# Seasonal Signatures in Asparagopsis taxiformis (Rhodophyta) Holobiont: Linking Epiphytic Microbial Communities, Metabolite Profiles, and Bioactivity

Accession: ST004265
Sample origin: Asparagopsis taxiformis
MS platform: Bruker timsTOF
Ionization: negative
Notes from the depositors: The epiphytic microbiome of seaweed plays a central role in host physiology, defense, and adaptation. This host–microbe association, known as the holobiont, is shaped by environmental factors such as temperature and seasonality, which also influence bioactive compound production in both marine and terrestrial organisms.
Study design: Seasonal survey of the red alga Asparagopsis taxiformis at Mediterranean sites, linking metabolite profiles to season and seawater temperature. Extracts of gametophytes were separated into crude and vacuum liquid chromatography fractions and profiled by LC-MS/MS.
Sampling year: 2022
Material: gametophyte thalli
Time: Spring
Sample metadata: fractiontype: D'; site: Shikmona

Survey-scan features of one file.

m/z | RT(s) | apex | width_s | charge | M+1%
220.1466 | 534 | 3.5e3 | 16 | - | -
317.2128 | 534 | 2.8e3 | 9 | - | -
255.1252 | 536 | 5.8e3 | 9 | - | -
573.4469 | 536 | 3.4e3 | 7 | - | -
758.9099 | 536 | 2.7e3 | 16 | - | -
439.1715 | 536 | 2.6e3 | 7 | - | -
297.2440 | 536 | 1.7e3 | 84 | - | -
808.8699 | 536 | 1.5e3 | 7 | - | -
621.4048 | 537 | 6.6e3 | 7 | - | -
273.2440 | 537 | 6.2e3 | 7 | - | -
355.2130 | 537 | 5.6e3 | 9 | - | -
447.2370 | 537 | 5.6e3 | 87 | - | -
238.9126 | 537 | 5.1e3 | 45 | - | -
256.5638 | 537 | 5.0e3 | 7 | - | -
256.8467 | 537 | 4.4e3 | 11 | - | -
373.2031 | 537 | 4.2e3 | 11 | - | -
897.8118 | 537 | 3.8e3 | 9 | 1 | 84
351.2207 | 537 | 3.7e3 | 9 | - | -
774.9501 | 537 | 3.4e3 | 11 | - | -
495.3178 | 537 | 3.3e3 | 9 | - | -
186.9264 | 537 | 3.1e3 | 39 | - | -
176.9495 | 537 | 2.8e3 | 30 | - | -
766.9190 | 537 | 2.7e3 | 11 | - | -
425.1889 | 537 | 2.3e3 | 40 | - | -
666.3029 | 537 | 2.2e3 | 33 | - | -
471.2266 | 537 | 2.1e3 | 22 | - | -
405.1274 | 537 | 1.8e3 | 7 | - | -
211.1341 | 537 | 1.8e3 | 30 | - | -
711.4224 | 537 | 1.7e3 | 12 | - | -
702.3302 | 537 | 1.7e3 | 37 | - | -
178.9452 | 537 | 1.5e3 | 18 | - | -
313.2367 | 537 | 1.5e3 | 7 | - | -
379.2078 | 537 | 1.4e3 | 13 | - | -
415.0139 | 539 | 6.9e3 | 7 | - | -
256.2005 | 539 | 5.7e3 | 9 | - | -
455.3530 | 539 | 4.3e3 | 7 | - | -
353.2154 | 539 | 2.6e3 | 11 | - | -
856.8570 | 539 | 2.1e3 | 13 | - | -
461.3640 | 541 | 6.5e3 | 9 | - | -
355.3219 | 541 | 3.5e3 | 11 | - | -
411.2576 | 541 | 3.0e3 | 114 | - | -
469.2261 | 541 | 2.9e3 | 13 | - | -
475.3459 | 541 | 2.8e3 | 9 | - | -
521.2200 | 541 | 1.7e3 | 50 | - | -
496.2824 | 541 | 1.5e3 | 31 | - | -
491.1886 | 541 | 1.2e3 | 33 | - | -
411.1700 | 545 | 3.5e3 | 31 | - | -
172.9580 | 545 | 1.8e3 | 79 | - | -
118.9267 | 545 | 1.5e3 | 11 | - | -
457.2596 | 545 | 1.4e3 | 15 | - | -
591.2013 | 547 | 3.8e3 | 49 | - | -
593.1990 | 547 | 3.3e3 | 39 | - | -
601.2301 | 547 | 2.5e3 | 41 | - | -
260.8415 | 547 | 1.8e3 | 117 | - | -
603.1891 | 547 | 1.8e3 | 47 | - | -
349.2366 | 548 | 6.4e3 | 9 | - | -
755.6407 | 548 | 6.2e3 | 7 | 1 | 52
689.5214 | 548 | 5.6e3 | 9 | 1 | 56
321.2418 | 548 | 5.0e3 | 11 | - | -
363.2519 | 548 | 4.7e3 | 9 | - | -
477.3598 | 548 | 4.3e3 | 17 | - | -
587.4542 | 548 | 3.9e3 | 9 | - | -
341.2053 | 548 | 2.3e3 | 7 | - | -
615.2457 | 548 | 2.3e3 | 54 | - | -
443.2090 | 550 | 4.1e3 | 20 | 1 | 36
403.2878 | 550 | 1.8e3 | 77 | - | -
599.2318 | 550 | 1.6e3 | 30 | - | -
591.3181 | 552 | 6.4e3 | 9 | - | -
555.2259 | 552 | 5.8e3 | 24 | 1 | 30
553.2282 | 552 | 4.2e3 | 15 | - | -
581.2885 | 552 | 3.9e3 | 11 | - | -
519.2512 | 552 | 3.5e3 | 11 | - | -
605.3334 | 552 | 3.3e3 | 7 | - | -
517.2554 | 552 | 2.9e3 | 9 | - | -
470.2887 | 552 | 1.3e3 | 24 | - | -
469.3899 | 554 | 2.5e3 | 8 | - | -
485.2413 | 554 | 2.3e3 | 15 | - | -
250.1455 | 554 | 2.2e3 | 8 | - | -
468.2332 | 554 | 2.1e3 | 69 | - | -
511.2837 | 554 | 1.9e3 | 11 | - | -
499.3639 | 556 | 4.3e3 | 8 | - | -
481.0967 | 556 | 3.9e3 | 8 | - | -
888.5753 | 556 | 2.4e3 | 21 | 1 | 50
451.2640 | 556 | 1.4e3 | 11 | - | -
479.0991 | 558 | 6.5e3 | 8 | - | -
567.3098 | 558 | 3.4e3 | 13 | - | -
565.3115 | 558 | 3.3e3 | 15 | - | -
455.2725 | 558 | 3.2e3 | 51 | - | -
410.2662 | 558 | 3.0e3 | 69 | - | -
334.7263 | 558 | 1.7e3 | 17 | - | -
154.9475 | 558 | 1.7e3 | 34 | - | -
241.1444 | 558 | 1.5e3 | 8 | - | -
462.6693 | 558 | 1.2e3 | 9 | - | -
543.2649 | 560 | 4.8e3 | 15 | 1 | 30
343.1916 | 560 | 4.6e3 | 9 | - | -
541.2657 | 560 | 3.9e3 | 15 | - | -
553.2942 | 560 | 2.6e3 | 13 | - | -
730.9597 | 560 | 2.4e3 | 9 | - | -
766.9368 | 560 | 2.3e3 | 8 | - | -
551.2953 | 560 | 2.1e3 | 17 | - | -
505.2902 | 560 | 2.1e3 | 11 | - | -
379.3225 | 560 | 1.6e3 | 13 | - | -
625.1031 | 562 | 5.4e3 | 9 | - | -
627.1012 | 562 | 3.0e3 | 9 | - | -
643.1141 | 562 | 2.1e3 | 8 | - | -
507.2882 | 562 | 2.0e3 | 49 | - | -
603.2282 | 562 | 1.2e3 | 30 | - | -
311.2593 | 564 | 4.5e3 | 7 | - | -
623.1054 | 564 | 2.5e3 | 7 | - | -
527.2067 | 564 | 1.7e3 | 50 | - | -
299.0274 | 565 | 3.0e3 | 9 | - | -
611.0826 | 567 | 4.3e3 | 8 | - | -
471.2373 | 567 | 3.6e3 | 15 | - | -
489.1896 | 567 | 3.0e3 | 75 | - | -
487.1923 | 567 | 2.7e3 | 63 | - | -
613.0801 | 567 | 2.7e3 | 8 | - | -
317.2492 | 567 | 2.6e3 | 13 | - | -
557.0949 | 567 | 1.9e3 | 8 | - | -
239.0605 | 569 | 5.7e3 | 8 | - | -
244.8280 | 569 | 2.4e3 | 194 | - | -
529.1720 | 569 | 2.2e3 | 9 | - | -
565.1492 | 569 | 2.1e3 | 17 | - | -
553.3672 | 569 | 1.6e3 | 21 | - | -
488.2563 | 569 | 1.6e3 | 8 | - | -
625.1889 | 571 | 5.1e3 | 21 | - | -
673.0896 | 571 | 2.7e3 | 9 | - | -
122.9696 | 571 | 1.6e3 | 19 | - | -
383.1746 | 571 | 1.6e3 | 56 | - | -
760.8339 | 573 | 5.2e3 | 8 | - | -
762.8311 | 573 | 5.1e3 | 8 | - | -
585.2164 | 573 | 4.2e3 | 19 | - | -
223.1341 | 573 | 4.0e3 | 11 | - | -
621.1919 | 573 | 3.5e3 | 19 | - | -
764.8291 | 573 | 2.7e3 | 8 | - | -
758.8366 | 573 | 2.5e3 | 8 | - | -
328.2860 | 573 | 1.7e3 | 8 | - | -
505.3894 | 575 | 6.9e3 | 8 | - | -
323.2597 | 575 | 5.4e3 | 13 | - | -
517.3897 | 575 | 4.5e3 | 9 | - | -
439.0493 | 575 | 4.4e3 | 8 | - | -
443.0445 | 575 | 3.9e3 | 8 | - | -
503.3734 | 575 | 3.6e3 | 8 | - | -
101.0608 | 575 | 2.8e3 | 11 | - | -
720.2947 | 575 | 2.4e3 | 11 | - | -
367.2630 | 575 | 1.2e3 | 15 | - | -
423.4209 | 575 | 1.2e3 | 17 | - | -
333.2800 | 577 | 5.1e3 | 8 | - | -
481.3026 | 577 | 2.9e3 | 122 | - | -
345.2824 | 577 | 2.0e3 | 134 | - | -
491.2303 | 577 | 1.7e3 | 13 | - | -
625.1889 | 579 | 5.1e3 | 21 | 1 | 32
395.3166 | 579 | 4.4e3 | 8 | - | -
457.3694 | 579 | 2.9e3 | 13 | - | -
653.4303 | 579 | 2.5e3 | 24 | - | -
631.2885 | 579 | 1.2e3 | 17 | - | -
625.5592 | 580 | 3.7e3 | 13 | 1 | 41
317.2130 | 580 | 2.3e3 | 28 | - | -
624.1941 | 580 | 2.2e3 | 17 | - | -
339.3270 | 582 | 4.1e3 | 15 | - | -
435.2975 | 582 | 2.1e3 | 116 | - | -
527.2546 | 582 | 1.2e3 | 13 | - | -
548.4279 | 584 | 4.7e3 | 13 | - | -
679.2764 | 584 | 2.4e3 | 43 | - | -
563.2486 | 584 | 1.9e3 | 71 | - | -
230.8311 | 584 | 1.6e3 | 32 | - | -
551.2955 | 584 | 1.4e3 | 9 | - | -
493.3901 | 586 | 6.0e3 | 8 | - | -
556.3014 | 586 | 5.7e3 | 19 | 1 | 40
680.3177 | 586 | 5.6e3 | 19 | 1 | 37
369.3013 | 586 | 5.5e3 | 9 | - | -
391.0213 | 586 | 5.2e3 | 17 | - | -
501.2587 | 586 | 3.8e3 | 15 | - | -
536.2950 | 586 | 2.9e3 | 19 | 1 | 51
666.3032 | 586 | 2.8e3 | 21 | 1 | 49
305.0040 | 586 | 2.6e3 | 15 | - | -
345.0166 | 586 | 2.4e3 | 13 | - | -
537.2353 | 586 | 2.2e3 | 9 | - | -
293.2121 | 586 | 1.8e3 | 21 | - | -
553.2947 | 586 | 1.7e3 | 9 | - | -
560.2785 | 586 | 1.7e3 | 8 | - | -
405.0374 | 588 | 4.8e3 | 15 | - | -
332.2969 | 588 | 4.5e3 | 17 | - | -
478.3555 | 588 | 3.6e3 | 9 | - | -
415.3219 | 588 | 3.6e3 | 8 | - | -
503.2576 | 588 | 3.4e3 | 17 | - | -
539.2345 | 588 | 3.3e3 | 13 | - | -
403.3242 | 588 | 2.3e3 | 40 | - | -
746.4252 | 588 | 2.1e3 | 13 | - | -
782.3984 | 588 | 2.0e3 | 15 | - | -
806.4422 | 588 | 1.4e3 | 9 | - | -
488.2582 | 590 | 3.3e3 | 11 | - | -
612.2724 | 590 | 2.7e3 | 11 | - | -
485.2183 | 590 | 2.4e3 | 11 | - | -
421.2815 | 590 | 2.2e3 | 66 | - | -
448.2403 | 590 | 2.0e3 | 73 | - | -
493.3538 | 590 | 1.9e3 | 13 | - | -
648.2480 | 590 | 1.9e3 | 7 | - | -
237.0979 | 590 | 1.3e3 | 11 | - | -
565.2472 | 590 | 1.2e3 | 26 | - | -
473.2816 | 592 | 5.2e3 | 7 | - | -
